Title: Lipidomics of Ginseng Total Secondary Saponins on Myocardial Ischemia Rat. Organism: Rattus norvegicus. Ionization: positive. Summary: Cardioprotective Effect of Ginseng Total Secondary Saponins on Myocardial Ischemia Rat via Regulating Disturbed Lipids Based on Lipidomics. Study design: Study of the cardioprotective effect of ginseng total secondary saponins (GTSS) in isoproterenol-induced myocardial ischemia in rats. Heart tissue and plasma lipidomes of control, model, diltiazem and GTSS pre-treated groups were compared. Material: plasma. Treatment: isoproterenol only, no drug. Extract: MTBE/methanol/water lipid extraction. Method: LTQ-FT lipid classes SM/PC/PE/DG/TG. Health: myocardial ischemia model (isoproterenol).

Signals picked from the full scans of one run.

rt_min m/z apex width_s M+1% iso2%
3.28 701.494 3.7e4 7 37 7
3.28 679.512 3.5e4 5 36 -
3.39 814.578 2.5e4 8 38 -
3.39 792.596 7.8e3 5 52 -
5.70 426.321 6.7e4 5 26 -
5.70 679.511 2.1e4 14 32 -
5.70 834.609 9.5e3 4 - -
5.77 814.578 1.4e4 17 51 -
6.41 594.161 5.6e4 5 35 -
6.99 468.309 2.7e4 7 26 -
7.12 542.324 1.3e4 5 31 -
7.19 518.324 1.9e4 5 23 -
7.32 494.324 1.1e5 8 25 2
7.32 701.493 4.8e4 34 39 8
7.32 814.577 3.3e4 16 41 10
7.46 568.340 4.6e4 6 35 -
7.48 520.340 6.3e5 5 26 3
7.48 542.322 4.0e4 5 27 16
7.48 1039.673 1.8e4 4 - -
7.51 546.347 1.4e4 6 - -
7.54 482.324 9.8e4 7 28 -
7.54 566.322 2.3e4 5 - -
7.57 792.596 1.7e4 9 - -
7.59 680.515 1.4e4 14 - -
7.60 590.322 2.0e4 4 - -
7.62 568.340 3.0e5 6 33 -
7.67 520.340 2.6e6 5 26 3
7.67 1039.673 1.9e5 5 53 -
7.67 542.322 6.7e4 8 - -
7.67 546.346 4.1e4 9 - -
7.68 544.323 1.9e4 6 - -
7.70 1063.674 1.6e5 5 72 -
7.70 520.332 3.8e4 8 37 -
7.70 545.328 1.2e4 8 - -
7.70 1039.613 9.5e3 5 - -
7.71 544.340 1.2e6 8 31 -
7.71 1087.674 6.2e4 6 69 -
7.77 566.322 3.0e4 11 - -
7.77 478.293 2.1e4 3 - -
7.84 508.340 8.2e3 9 - -
7.85 496.340 1.2e6 7 25 3
7.85 518.322 6.5e4 7 26 -
7.85 1015.673 1.5e4 7 - -
7.87 991.673 1.1e5 5 55 15
7.88 496.317 9.0e3 7 - -
7.91 570.355 2.9e4 4 - -
7.95 679.511 3.0e4 9 39 -
7.95 792.595 1.6e4 7 33 -
7.96 701.494 2.9e4 7 40 -
7.96 814.578 2.5e4 5 44 -
7.98 506.361 8.5e3 4 - -
8.06 496.340 3.9e6 9 28 2
8.06 519.325 2.3e4 13 - -
8.06 992.584 1.8e4 10 - -
8.07 991.672 1.4e6 6 56 19
8.07 1013.655 3.5e4 10 - -
8.09 496.320 3.2e4 10 49 -
8.09 495.836 2.4e4 6 - -
8.09 496.311 2.2e4 5 - -
8.09 496.307 1.7e4 11 - -
8.09 496.410 1.4e4 7 - -
8.09 496.294 1.3e4 9 - -
8.10 496.368 1.7e4 12 - -
8.10 496.374 1.4e4 9 - -
8.16 518.322 9.7e4 8 - -
8.16 498.347 7.7e4 4 - -
8.16 546.356 4.1e4 7 - -
8.16 454.293 3.5e4 4 - -
8.16 1017.688 2.9e4 5 - -
8.29 426.358 1.4e4 5 - -
8.30 522.339 1.3e4 9 - -
8.34 544.337 8.3e4 8 31 -
8.34 793.599 8.1e3 17 - -
8.35 522.355 1.5e6 8 27 3
8.35 1043.705 6.9e4 6 54 21
8.45 482.361 9.7e4 6 23 -
8.45 548.371 1.1e4 4 - -
8.46 480.308 9.3e3 6 - -
8.48 480.345 3.6e4 6 - -
8.49 572.371 2.1e4 6 31 -
8.51 403.233 4.8e4 6 19 -
8.51 827.440 2.8e4 8 33 -
8.53 425.215 3.5e4 8 23 -
8.59 815.581 1.3e4 22 - -
8.63 510.355 2.5e5 7 30 -
8.63 532.338 2.0e4 7 20 -
8.64 548.371 8.0e4 6 33 -
8.64 570.353 8.4e3 6 - -
8.71 508.376 9.5e4 6 25 3
8.71 814.577 2.7e4 22 - -
8.74 425.215 9.5e3 12 - -
8.85 701.493 4.4e4 28 38 -
8.88 536.371 1.4e4 7 - -
8.88 524.353 1.0e4 9 - -
8.90 679.511 3.4e4 56 - -
8.91 547.356 1.9e4 9 - -
8.93 524.371 1.5e6 7 26 3
8.94 1047.736 8.9e4 5 49 14
9.04 701.493 3.5e4 7 42 -
9.04 482.324 1.5e4 4 - -
9.04 815.581 1.1e4 5 - -
9.15 1047.736 1.2e6 5 57 17
9.16 524.371 6.0e6 5 26 3
9.16 1069.718 2.4e4 7 - -
9.19 547.356 2.4e4 15 - -
9.24 1005.688 2.7e4 4 - -
9.25 546.353 9.0e4 13 - -
9.25 482.324 5.9e4 5 - -
9.27 793.599 9.9e3 8 - -
9.33 550.387 1.7e5 6 33 4
9.33 572.369 2.1e4 4 - -
9.48 510.392 2.6e4 7 - -
9.52 508.376 1.1e4 6 - -
9.60 425.215 9.1e3 10 - -
9.62 560.369 1.4e4 5 26 -
9.63 538.387 1.2e5 6 28 -
9.80 717.467 1.3e4 8 44 -
9.82 701.493 1.8e5 8 37 8
9.82 814.577 1.3e5 6 44 12
9.82 927.661 2.1e4 4 47 -
9.82 546.353 2.1e4 4 - -
9.82 588.410 1.3e4 11 - -
9.82 830.552 1.2e4 4 - -
9.82 574.384 1.1e4 5 - -
10.03 654.331 1.9e4 5 35 -
10.03 705.342 9.6e3 5 - -
10.03 441.131 8.0e3 4 - -
10.05 439.133 2.1e4 6 - -
10.07 552.402 5.7e4 6 29 -
10.12 425.215 1.1e4 19 - -
10.24 578.418 5.4e4 5 32 -
10.24 703.500 8.9e3 6 - -
10.25 524.371 4.1e4 5 28 -
10.25 496.340 9.1e3 5 - -
10.30 696.538 8.4e3 19 - -
10.32 792.595 2.7e4 21 54 -
10.40 538.423 1.8e4 7 - -
10.40 927.663 8.5e3 8 - -
10.41 814.577 7.0e4 10 44 -
10.41 702.497 4.0e4 10 - -
10.41 717.467 9.6e3 8 - -
10.46 809.622 9.9e3 6 - -
10.46 566.428 7.9e3 21 - -
10.59 717.458 8.9e4 5 42 10
10.59 738.388 1.5e4 4 - -
10.59 588.409 1.1e4 23 - -
10.68 425.215 1.1e4 19 - -
10.82 580.434 2.7e4 6 26 -
10.82 948.719 1.1e4 5 43 -
10.83 904.693 1.3e4 9 50 -
10.88 606.449 3.5e4 6 - -
10.88 447.344 2.2e4 14 32 -
10.88 860.666 1.7e4 8 59 -
10.91 816.640 1.6e4 6 - -
10.95 772.614 2.1e4 7 31 -
10.96 442.389 1.1e4 11 - -
10.96 588.410 8.7e3 12 - -
10.98 814.578 2.7e4 5 53 -
10.98 524.371 2.6e4 6 - -
10.98 728.588 1.9e4 7 44 -
10.98 607.453 1.6e4 4 - -
10.98 793.599 1.1e4 23 - -
10.98 809.622 8.4e3 5 - -
11.00 632.465 2.0e4 4 - -
11.03 684.562 1.8e4 8 - -
11.04 803.543 3.5e5 7 47 13
11.04 429.240 6.5e4 7 29 -
11.04 798.588 6.4e4 6 52 15
11.04 819.517 2.5e4 7 46 -
11.06 413.266 1.3e5 7 25 -
11.06 454.293 5.8e4 7 31 -
11.06 640.536 2.0e4 6 43 -
11.12 640.442 1.5e4 5 - -
11.12 403.233 8.5e3 21 - -
11.14 594.449 1.9e4 8 - -
11.29 429.240 1.2e4 9 - -
11.31 835.522 9.0e3 5 - -
11.32 598.431 4.2e4 6 36 -
11.39 541.355 1.8e4 5 - -
11.39 473.318 1.2e4 6 - -
11.42 608.465 5.7e4 8 33 -
11.47 634.480 3.8e4 6 29 -
11.59 801.552 6.9e4 4 44 -
11.59 425.215 1.4e4 17 - -
11.59 454.293 8.1e3 16 - -
11.70 717.553 2.8e4 5 - -
11.70 622.480 1.8e4 4 - -
11.72 828.554 3.8e4 5 - -
11.72 524.371 1.5e4 6 - -
11.72 594.160 8.6e3 5 - -
11.73 675.543 3.3e5 6 43 9
11.73 878.569 2.8e4 6 - -
11.73 754.538 1.8e4 4 - -
11.76 814.577 7.5e4 6 47 -
11.78 701.558 3.3e6 5 40 8
11.78 723.541 1.7e5 5 40 -
11.78 775.575 1.4e5 5 44 -
11.78 778.537 6.3e4 4 - -
11.78 626.463 4.9e4 4 - -
11.79 780.553 2.0e5 5 54 -
